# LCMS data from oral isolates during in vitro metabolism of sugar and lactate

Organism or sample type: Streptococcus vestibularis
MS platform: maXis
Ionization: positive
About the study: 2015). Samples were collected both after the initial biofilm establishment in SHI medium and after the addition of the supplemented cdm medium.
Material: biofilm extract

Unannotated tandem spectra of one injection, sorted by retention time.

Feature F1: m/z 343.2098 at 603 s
101.9464	10
151.1469	11
163.0837	13
181.0994	12
214.1565	11
241.9742	19
258.9480	12
260.9306	11
273.1649	15
291.0253	12
298.1746	12
313.1910	10
320.9659	13
326.2680	11
329.1609	13
331.2170	12
333.2282	14
343.2088	100

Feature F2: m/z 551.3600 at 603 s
155.0671	9
180.1713	6
187.1074	6
199.0917	12
215.0860	6
236.9667	6
249.1374	7
271.1523	6
306.9358	8
327.2274	6
329.2368	6
345.0842	6
426.2113	6
464.5052	8
471.0607	6
508.4817	7
531.9429	6
551.3525	100

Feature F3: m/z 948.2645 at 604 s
325.2137	7
327.2296	100
328.2341	26
329.2448	6
616.1691	4
633.1812	8
633.2505	4
644.0004	11
792.5661	4

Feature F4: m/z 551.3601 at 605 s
134.9988	4
156.0700	4
188.9130	4
205.0152	3
243.1148	5
265.9670	4
274.1361	3
329.9739	4
343.2198	7
395.1740	4
426.2195	5
426.3469	4
453.3991	4
454.9727	4
457.4594	3
465.2390	9
466.2598	4
551.3523	100

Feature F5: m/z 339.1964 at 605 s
141.9921	8
186.9251	6
211.0777	7
221.1145	7
244.9211	7
254.1031	7
275.8952	9
294.9291	8
296.2156	11
307.1974	8
317.1161	8
319.9541	6
320.0930	10
321.3154	7
325.1115	9
337.1026	13
337.1889	7
339.1919	100

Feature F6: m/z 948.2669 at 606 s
157.1035	13
283.1452	11
298.1574	11
324.1971	15
325.2124	41
326.2177	21
327.1349	11
327.2283	82
328.2333	100
329.2403	18
330.2523	15
454.8580	11
510.2110	12
533.1600	12
582.1754	12
616.1849	21
633.1817	23
644.0103	37

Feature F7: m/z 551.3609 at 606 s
156.0764	2
171.0648	4
180.9618	2
216.0889	3
240.1481	2
287.1432	3
303.1360	3
327.2249	2
339.1945	2
340.2106	2
341.2074	2
425.2180	3
465.2498	2
486.1902	2
489.2315	3
495.8788	2
497.7640	2
551.3539	100

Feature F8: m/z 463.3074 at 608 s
188.0696	56
199.0932	59
233.0403	76
250.9532	53
285.1244	62
314.1532	59
326.8398	69
333.1809	50
337.0432	52
337.1803	88
345.8980	61
375.2434	58
377.1943	100
384.0495	68
402.2832	58
419.2471	58
433.7838	53
434.2855	77

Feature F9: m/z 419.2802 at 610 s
127.0453	9
149.0207	7
155.0670	8
171.0677	7
173.0412	7
257.9752	9
266.9899	7
293.1441	7
300.9161	10
333.1698	14
335.1052	7
336.2355	7
339.1869	7
348.0850	9
357.2244	8
361.1639	7
375.8988	8
419.2742	100

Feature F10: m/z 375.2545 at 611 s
132.9331	13
162.9158	12
175.9171	13
201.9293	12
212.1515	13
218.9534	11
240.0585	13
265.1817	12
287.2520	11
307.0927	17
310.1867	12
317.1761	12
337.1776	11
362.6632	11
364.8799	10
371.1678	10
373.2335	13
375.2491	100

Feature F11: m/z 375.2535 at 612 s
97.9927	7
209.8678	6
233.0705	5
271.1653	6
271.9294	8
273.1253	6
283.1383	5
306.9565	5
310.0010	8
336.1516	5
337.8907	8
341.2389	7
347.8103	5
351.0133	8
352.0133	7
357.0570	5
361.6747	7
375.2488	100

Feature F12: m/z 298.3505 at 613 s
108.0969	13
128.9841	15
140.9106	15
158.9275	13
174.9024	14
179.0803	12
198.1324	13
209.9486	12
210.0351	16
211.0487	13
217.9564	18
229.0743	14
237.1597	13
243.1706	14
257.2437	27
265.1365	12
292.0617	12
298.3478	100

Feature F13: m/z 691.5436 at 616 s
184.0736	100
185.0794	13
226.9558	14
290.9642	14
385.2315	15
498.9768	15
558.1643	12
558.7522	14
574.1742	13
585.7870	14
615.7053	13
627.6544	12
632.6997	18
655.1669	16
672.0229	15
674.8117	12
675.3961	13
691.5366	56

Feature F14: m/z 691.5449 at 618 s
97.9928	14
149.0937	12
184.0734	100
185.0754	12
204.0418	14
266.9999	12
292.8445	15
340.9009	13
378.8179	12
467.2720	13
470.9743	15
491.9290	13
549.5372	13
601.1653	15
622.0204	12
631.1639	13
655.1262	14
689.5268	14

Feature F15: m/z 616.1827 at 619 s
95.0832	6
247.9984	6
299.0824	6
315.2299	10
327.2287	9
375.9800	5
446.8502	6
498.1431	12
502.8695	6
512.1725	5
543.1456	6
555.1572	6
557.1631	77
558.1656	49
559.1675	14
562.7153	6
614.1815	16
616.1749	100

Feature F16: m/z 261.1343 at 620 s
109.1028	12
134.9415	10
137.1141	13
155.0919	8
190.0727	8
203.1361	13
211.0053	9
216.0947	13
220.9251	12
222.1841	14
233.0524	8
233.1922	12
234.1048	8
250.1530	8
259.1658	10
259.2170	13
259.2835	12
261.1310	100

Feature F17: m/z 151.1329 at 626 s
120.0805	16
134.0964	24
135.1044	100
136.1069	18
151.1314	27

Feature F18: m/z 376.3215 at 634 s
149.1326	8
163.9820	10
175.1394	8
189.1601	9
193.1083	8
235.0619	10
248.9175	9
262.9310	9
292.8853	8
295.1990	7
315.1840	8
331.2221	10
332.9194	9
337.7554	8
339.3776	8
359.3321	7
370.7310	10
376.3171	100

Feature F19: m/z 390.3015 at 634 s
100.9722	13
149.0282	10
160.9229	11
233.9008	10
258.0424	11
268.0968	14
273.9186	10
278.1740	10
317.9991	10
329.9267	10
338.0042	9
338.9928	12
348.0072	11
351.1364	10
351.1846	10
357.7193	11
360.0228	12
390.2963	100

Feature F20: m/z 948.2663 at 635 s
107.9728	13
135.0016	13
325.2164	11
327.2273	100
328.2337	21
329.2440	63
330.2440	16
418.9740	12
474.8476	12
490.9010	11
511.1462	11
616.1710	15
617.1646	21
618.1703	12
644.0072	29
699.7599	13
937.7558	18
939.7741	12

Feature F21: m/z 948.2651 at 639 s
133.0869	12
226.9497	12
325.2141	78
326.2104	16
326.2342	18
327.2266	100
329.2415	11
344.1162	12
345.2431	14
503.9502	11
544.0226	11
616.1673	22
621.9976	13
633.1702	13
644.0103	32
646.1818	11
870.2538	14
928.3030	11

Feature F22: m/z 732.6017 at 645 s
124.9990	15
139.1068	13
184.0721	100
186.0744	16
257.2471	12
308.2551	13
357.3995	15
376.9686	14
387.2542	15
434.7833	14
550.9564	15
589.5568	22
591.5581	15
644.0080	14
652.9884	15
714.5038	13
724.7004	14
732.6072	21

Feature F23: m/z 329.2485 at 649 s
123.1168	8
124.0196	8
145.1015	7
148.1233	9
158.9322	9
186.1558	9
197.0833	7
215.1858	9
233.0737	10
235.9170	11
248.8736	8
250.0712	8
267.0746	11
271.2450	9
286.3076	13
325.8942	9
327.2302	45
329.2451	100

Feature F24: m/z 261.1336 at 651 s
114.0108	9
128.9842	12
131.0834	9
135.0017	12
138.9871	10
147.0426	10
161.0922	13
162.9312	11
173.0283	12
187.1456	12
213.1617	11
219.0331	8
220.9341	10
222.1812	10
223.1850	9
234.9583	8
258.9128	9
261.1317	100

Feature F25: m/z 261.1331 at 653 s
101.9484	51
118.9180	63
142.9353	68
157.0910	49
194.9351	70
203.1398	84
204.1441	57
212.9379	44
222.1781	59
232.8519	56
243.8507	48
259.0440	77
259.0953	100
259.2587	79

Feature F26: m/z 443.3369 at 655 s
100.9302	10
107.9646	13
111.9672	12
114.9178	12
147.0788	11
162.9515	11
184.0709	12
204.9325	13
281.8706	12
285.9617	15
302.0531	13
313.1205	14
319.1962	12
325.9588	12
363.0614	11
370.9802	14
379.2014	14
443.3320	100

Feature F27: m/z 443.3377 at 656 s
109.0841	15
121.0632	11
132.9859	12
162.9515	14
242.8852	17
269.8038	15
272.9379	12
273.1813	11
288.9174	13
289.0764	11
359.1511	13
369.1578	11
374.2840	12
386.9370	12
393.3719	15
403.1378	12
441.3185	13
443.3370	100

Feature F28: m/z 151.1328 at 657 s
120.0805	10
134.0965	38
135.1045	100
136.1076	10
151.1304	13

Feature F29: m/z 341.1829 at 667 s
105.0339	73
147.0088	84
151.0025	83
163.0760	69
171.0340	75
171.0965	89
184.0412	100
196.0482	91
225.0351	71
235.9232	69
241.0751	75
264.0941	79
276.9507	75
283.2456	83
284.9329	87
286.1570	79
320.9873	73
329.9919	96

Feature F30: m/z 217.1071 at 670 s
138.5791	9
195.0685	7
197.1308	7
208.5293	9
217.1047	100
